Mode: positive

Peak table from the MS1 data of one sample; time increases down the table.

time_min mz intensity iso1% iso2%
1.59 186.963 1.8e1 - -
1.60 114.975 1.5e1 - -
1.62 211.968 1.8e1 - -
1.63 643.165 1.0e1 - -
1.64 158.968 4.9e1 - -
1.64 130.972 2.6e1 - -
1.65 139.012 1.6e1 - -
1.67 130.968 2.8e1 - -
1.67 121.066 1.6e1 - -
1.69 259.967 9.1e0 - -
1.71 117.938 1.5e1 - -
1.73 145.932 2.5e1 - -
1.73 166.061 2.1e1 - -
1.73 124.049 1.6e1 - -
1.73 182.971 1.2e1 - -
1.74 128.954 4.5e1 - -
1.76 145.936 2.3e1 - -
1.77 135.948 1.2e1 - -
1.78 112.960 1.1e1 - -
1.78 143.965 2.2e1 - -
1.78 107.953 1.0e1 - -
1.80 186.959 1.6e1 - -
1.83 130.970 3.9e1 - -
1.83 323.086 1.2e1 - -
1.83 635.208 2.3e1 - -
1.87 119.052 2.4e1 - -
1.87 205.038 2.2e1 - -
1.88 355.078 3.4e1 - -
1.88 275.567 2.3e1 - -
1.88 615.157 2.3e1 - -
1.88 485.129 1.3e1 - -
1.89 130.053 3.7e1 - -
1.89 189.961 3.5e1 - -
1.89 298.572 1.8e1 - -
1.89 243.051 1.5e1 - -
1.89 361.006 1.4e1 - -
1.89 241.163 3.1e1 - -
1.89 152.063 2.1e1 - -
1.91 260.168 2.3e1 - -
1.92 170.050 3.6e1 - -
1.92 247.136 2.0e1 - -
1.93 205.041 1.7e1 - -
1.93 142.054 1.5e1 - -
1.93 188.061 1.4e1 - -
1.94 169.016 3.6e1 - -
1.94 145.014 1.0e1 - -
1.95 158.010 1.3e1 - -
1.96 133.109 2.6e1 - -
1.97 121.067 1.8e1 - -
2.00 143.963 1.5e1 - -
2.00 673.194 1.2e1 - -
2.00 114.973 1.2e1 - -
2.01 153.078 3.1e1 - -
2.01 111.023 1.6e1 - -
2.01 117.937 1.5e1 - -
2.01 175.063 1.0e1 - -
2.02 233.154 3.9e1 - -
2.02 112.964 1.8e1 - -
2.03 116.075 1.0e1 - -
2.04 116.069 1.1e1 - -
2.05 288.208 2.0e1 - -
2.10 186.963 2.3e1 - -
2.10 700.104 1.0e1 - -
2.11 184.067 1.4e1 - -
2.11 191.956 1.0e1 - -
2.12 156.970 1.0e1 - -
2.14 158.009 1.9e1 - -
2.16 422.119 1.5e1 - -
2.16 114.971 1.3e1 - -
2.18 141.964 4.4e1 - -
2.19 115.969 1.4e1 - -
2.20 268.108 1.7e1 - -
2.22 139.972 1.1e1 - -
2.22 150.057 4.0e1 - -
2.22 112.962 1.5e1 - -
2.22 140.962 1.0e1 - -
2.25 412.050 1.3e1 - -
2.26 206.101 1.2e1 - -
2.27 143.964 1.1e1 - -
2.27 203.145 3.3e1 - -
2.27 209.046 2.2e1 - -
2.27 296.132 1.3e1 - -
2.29 181.067 1.4e1 - -
2.30 109.031 1.2e1 - -
2.30 117.939 1.2e1 - -
2.33 189.128 3.2e1 - -
2.36 374.108 4.1e1 - -
2.36 243.055 1.1e1 - -
2.37 182.968 1.3e1 - -
2.38 111.021 2.2e1 - -
2.39 217.161 2.5e1 - -
2.39 179.054 1.0e1 - -
2.40 158.005 2.1e1 - -
2.42 305.128 3.1e1 - -
2.42 115.969 1.0e1 - -
2.43 145.933 1.9e1 - -
2.43 111.985 1.4e1 - -
2.44 112.963 1.4e1 - -
2.44 111.990 1.2e1 - -
2.44 169.054 2.1e1 - -
2.45 102.015 1.0e1 - -
2.45 537.164 9.5e0 - -
2.46 138.059 2.0e1 - -
2.48 158.008 1.8e1 - -
2.48 215.142 1.1e1 - -
2.48 114.970 1.1e1 - -
2.49 141.962 4.2e1 - -
2.52 189.960 4.2e1 - -
2.55 131.052 4.6e1 - -
2.55 103.055 2.8e1 - -
2.55 168.100 1.2e1 - -
2.57 112.020 9.1e0 - -
2.58 186.959 2.8e1 - -
2.58 115.969 1.1e1 - -
2.59 137.064 4.7e1 - -
2.59 179.075 2.3e1 - -
2.60 117.937 1.2e1 - -
2.61 159.968 1.2e1 - -
2.62 222.076 9.1e0 - -
2.63 112.957 1.2e1 - -
2.65 186.960 2.8e1 - -
2.65 318.187 1.0e1 - -
2.65 169.979 9.1e0 - -
2.66 155.037 2.5e1 - -
2.66 139.029 1.3e1 - -
2.67 114.973 1.4e1 - -
2.68 145.935 1.3e1 - -
2.70 130.014 1.3e1 - -
2.70 111.987 1.1e1 - -
2.71 111.020 2.7e1 - -
2.71 221.129 2.9e1 - -
2.71 117.940 1.4e1 - -
2.74 156.969 1.2e1 - -
2.77 158.008 2.5e1 - -
2.77 404.155 1.7e1 - -
2.77 158.088 1.2e1 - -
2.77 182.980 1.1e1 - -
2.79 141.964 4.3e1 - -
2.79 110.020 1.3e1 - -
2.84 112.964 1.2e1 - -
2.85 102.013 1.3e1 - -
2.85 132.101 9.1e0 - -
2.86 128.955 4.8e1 - -
2.86 233.156 4.4e1 - -
2.86 203.145 4.3e1 - -
2.86 132.109 1.5e1 - -
2.86 156.970 9.4e0 - -
2.87 172.002 1.2e1 - -
2.87 159.972 9.1e0 - -
2.89 186.960 3.1e1 - -
2.89 145.932 1.4e1 - -
2.90 111.987 1.9e1 - -
2.91 360.216 1.6e1 - -
2.92 229.158 1.2e1 - -
2.92 143.966 1.1e1 - -
2.93 342.222 3.8e1 - -
2.93 335.119 2.1e1 - -
2.94 117.963 1.2e1 - -
2.98 141.966 3.9e1 - -
3.00 130.010 1.5e1 - -
3.01 112.960 1.5e1 - -
3.01 169.982 1.0e1 - -
3.02 114.971 1.1e1 - -
3.04 186.961 3.4e1 - -
3.05 114.975 1.4e1 - -
3.06 502.135 2.3e1 - -
3.06 159.970 1.2e1 - -
3.08 111.982 1.8e1 - -
3.09 231.175 3.6e1 - -
3.09 145.934 1.7e1 - -
3.12 332.210 1.0e1 - -
3.13 229.159 4.2e1 - -
3.13 156.976 1.0e1 - -
3.15 141.962 3.8e1 - -
3.15 110.021 1.2e1 - -
3.18 112.020 1.3e1 - -
3.19 261.142 1.1e1 - -
3.20 206.108 3.0e1 - -
3.20 146.064 2.3e1 - -
3.20 209.103 1.9e1 - -
3.22 353.094 2.8e1 - -
3.22 207.073 2.0e1 - -
3.23 165.061 1.1e1 - -
3.23 158.083 1.1e1 - -
3.23 140.053 1.1e1 - -
3.24 307.174 3.9e1 - -
3.26 115.967 1.7e1 - -
3.26 169.979 1.3e1 - -
3.28 111.982 1.5e1 - -
3.31 158.008 2.7e1 - -
3.31 159.970 1.4e1 - -
3.32 169.052 1.1e1 - -
3.32 222.121 1.0e1 - -
3.33 383.109 1.1e1 - -
3.33 114.973 1.1e1 - -
3.33 100.511 9.1e0 - -
3.35 757.222 2.5e1 - -
3.36 145.934 1.5e1 - -
3.37 111.983 2.1e1 - -
3.37 190.053 1.1e1 - -
3.39 141.961 3.4e1 - -
3.41 112.015 1.0e1 - -
3.42 341.142 9.5e0 - -
3.42 138.061 1.5e1 - -
3.43 143.968 1.1e1 - -
3.45 186.960 3.6e1 - -
3.45 147.046 2.9e1 - -
3.45 145.939 1.4e1 - -
3.46 112.020 1.2e1 - -
3.47 141.965 3.3e1 - -
3.47 693.090 1.4e1 - -
3.47 788.244 9.1e0 - -
3.48 112.963 1.4e1 - -
3.48 114.976 1.6e1 - -
3.48 117.939 1.0e1 - -
3.53 182.981 1.2e1 - -
3.54 186.962 3.9e1 - -
3.54 100.508 1.0e1 - -
3.56 743.202 1.8e1 - -
3.57 438.196 3.5e1 - -
3.57 111.988 2.0e1 - -
3.57 112.016 1.5e1 - -
3.57 102.014 1.2e1 - -
3.58 145.933 1.9e1 - -
3.58 112.020 1.6e1 - -
3.58 154.993 9.1e0 - -
3.59 128.957 3.8e1 - -
3.60 635.073 3.8e1 - -
3.60 680.066 3.7e1 - -
3.60 681.080 2.9e1 27 -
3.61 579.140 4.9e1 - -
3.61 634.066 4.3e1 - -
3.61 597.154 2.8e1 - -
3.61 693.085 2.7e1 33 -
3.63 239.134 1.2e1 - -
3.65 130.014 1.5e1 - -
3.66 467.126 4.4e1 - -
3.66 141.963 3.9e1 - -
3.66 114.975 1.7e1 - -
3.67 444.221 1.5e1 - -
3.67 100.512 1.0e1 - -
3.68 449.117 4.1e1 - -
3.70 147.051 3.7e1 - -
3.70 154.989 1.5e1 - -
3.70 110.021 1.1e1 - -
3.71 243.053 2.7e1 - -
3.72 437.205 2.0e1 - -
3.72 111.988 1.5e1 - -
3.72 169.982 1.2e1 - -
3.74 128.955 4.8e1 - -
3.74 145.932 1.5e1 - -
3.75 668.349 1.4e1 - -
3.75 112.959 1.2e1 - -
3.75 668.841 9.1e0 - -
3.78 743.221 2.1e1 - -
3.80 607.607 4.2e1 - -
3.80 680.077 3.9e1 - -
3.80 564.145 2.7e1 - -
3.80 318.037 2.2e1 - -
3.81 681.085 3.3e1 - -
3.81 597.166 3.2e1 - -
3.81 924.635 2.1e1 - -
3.81 406.170 1.5e1 - -
3.81 339.054 1.1e1 - -
3.82 169.981 1.5e1 - -
3.83 727.209 4.8e1 - -
3.84 156.971 1.0e1 - -
3.85 634.564 2.1e1 - -
3.85 605.127 1.6e1 - -
3.85 1216.248 1.4e1 - -
3.85 925.137 1.3e1 - -
3.86 603.135 3.9e1 - -
3.86 1214.229 3.4e1 - -
3.86 338.554 3.2e1 - -
3.86 564.157 3.0e1 - -
3.86 339.551 1.6e1 - -
3.86 579.142 4.7e1 - -
3.86 225.157 1.3e1 - -
3.86 629.152 1.0e1 - -
3.87 1147.297 1.8e1 - -
3.88 568.297 1.7e1 - -
3.88 330.551 1.6e1 - -
3.89 102.014 1.2e1 - -
3.89 564.293 1.1e1 - -
3.90 723.095 3.8e1 - -
3.91 616.091 1.2e1 - -
3.92 633.148 4.9e1 - -
3.92 141.961 3.5e1 - -
3.92 635.129 2.4e1 - -
3.92 227.170 1.2e1 - -
3.92 667.083 3.6e1 - -
3.92 545.047 2.9e1 - -
3.92 544.051 1.3e1 - -
3.93 627.162 3.9e1 - -
3.93 649.124 1.9e1 - -
3.93 662.079 1.4e1 - -
3.93 710.100 9.1e0 - -
3.95 158.004 2.1e1 - -
3.96 102.016 1.3e1 - -
3.97 158.008 2.4e1 - -
3.98 112.964 1.1e1 - -
3.99 111.022 3.5e1 - -
3.99 156.971 1.0e1 - -
4.00 355.064 2.0e1 - -
4.00 115.968 1.5e1 - -
4.01 207.144 2.2e1 - -
4.03 209.158 4.6e1 - -
4.03 652.819 4.7e1 96 -
4.03 141.965 4.0e1 - -
4.03 102.017 1.0e1 - -
4.06 618.067 3.2e1 - -
4.06 603.114 9.1e0 - -
4.08 158.004 1.7e1 - -
4.08 112.960 1.3e1 - -
4.08 787.240 3.3e1 - -
4.08 1407.203 3.0e1 - -
4.08 293.069 2.9e1 - -
4.09 481.991 1.6e1 - -
4.09 340.757 1.3e1 - -
4.11 128.953 3.9e1 - -
4.11 114.977 1.0e1 - -
4.12 431.104 4.8e1 - -
4.12 111.989 1.5e1 - -
4.15 774.203 1.9e1 - -
4.15 1694.451 1.7e1 - -
4.15 612.163 1.1e1 - -
4.16 330.553 3.6e1 31 -
4.16 1185.238 2.6e1 - -
4.16 310.042 1.9e1 - -
4.16 900.655 1.7e1 - -
4.16 102.017 1.3e1 - -
4.17 303.151 1.0e1 - -
4.19 159.105 4.1e1 - -
4.19 112.017 1.4e1 - -
4.21 596.170 3.4e1 - -
4.21 757.224 2.4e1 - -
4.22 110.020 1.6e1 - -
4.22 154.993 1.2e1 - -
4.24 593.155 1.1e1 - -
4.25 611.165 3.0e1 - -
4.26 186.964 3.9e1 - -
4.26 102.015 1.1e1 - -
4.26 159.976 1.0e1 - -
4.28 648.585 2.8e1 - -
4.28 325.046 2.2e1 - -
4.28 531.043 1.2e1 - -
4.29 1837.430 3.2e1 - -
4.29 738.079 1.6e1 - -
4.29 530.052 1.1e1 - -
4.29 171.999 9.2e0 - -
4.30 141.963 3.5e1 - -
4.30 339.073 2.8e1 - -
4.31 666.232 1.4e1 - -
4.31 787.228 1.2e1 - -
4.32 279.182 2.3e1 - -
4.32 145.935 1.7e1 - -
4.34 611.181 1.9e1 - -
4.35 114.975 1.2e1 - -
4.36 159.971 1.1e1 - -
4.36 130.010 1.0e1 - -
4.38 197.089 3.2e1 - -
4.38 105.038 2.6e1 - -
4.38 779.180 2.0e1 - -
4.39 784.163 3.0e1 - -
4.39 147.047 2.8e1 - -
4.39 337.064 2.1e1 - -
4.39 407.060 2.0e1 - -
4.39 1568.356 1.5e1 - -
4.39 115.969 1.4e1 - -
4.39 145.930 1.0e1 - -
4.40 665.087 2.4e1 - -
4.41 841.140 3.9e1 - -
4.41 624.168 3.9e1 - -
4.41 1465.311 3.2e1 - -
4.41 340.057 2.5e1 - -
4.41 421.071 1.9e1 - -
4.41 649.139 1.7e1 - -
4.41 1271.329 1.1e1 - -
4.42 219.107 3.7e1 - -
4.42 801.203 3.2e1 53 -
4.42 663.134 1.9e1 - -
4.42 110.021 1.3e1 - -
4.43 559.064 2.1e1 - -
4.43 657.178 1.3e1 - -
4.43 648.162 1.3e1 - -
4.44 579.181 3.9e1 - -
4.46 112.965 1.6e1 - -
4.46 209.090 1.3e1 - -
4.47 169.984 1.0e1 - -
4.47 139.032 9.1e0 - -
4.47 155.042 9.1e0 - -
4.48 186.962 4.2e1 - -
4.49 737.081 3.1e1 - -
4.49 612.161 1.9e1 - -
4.49 145.935 1.4e1 - -
4.50 771.220 2.8e1 - -
4.50 736.762 1.6e1 44 -
4.50 130.013 1.4e1 - -
4.51 483.257 3.8e1 - -
4.51 182.967 1.0e1 - -
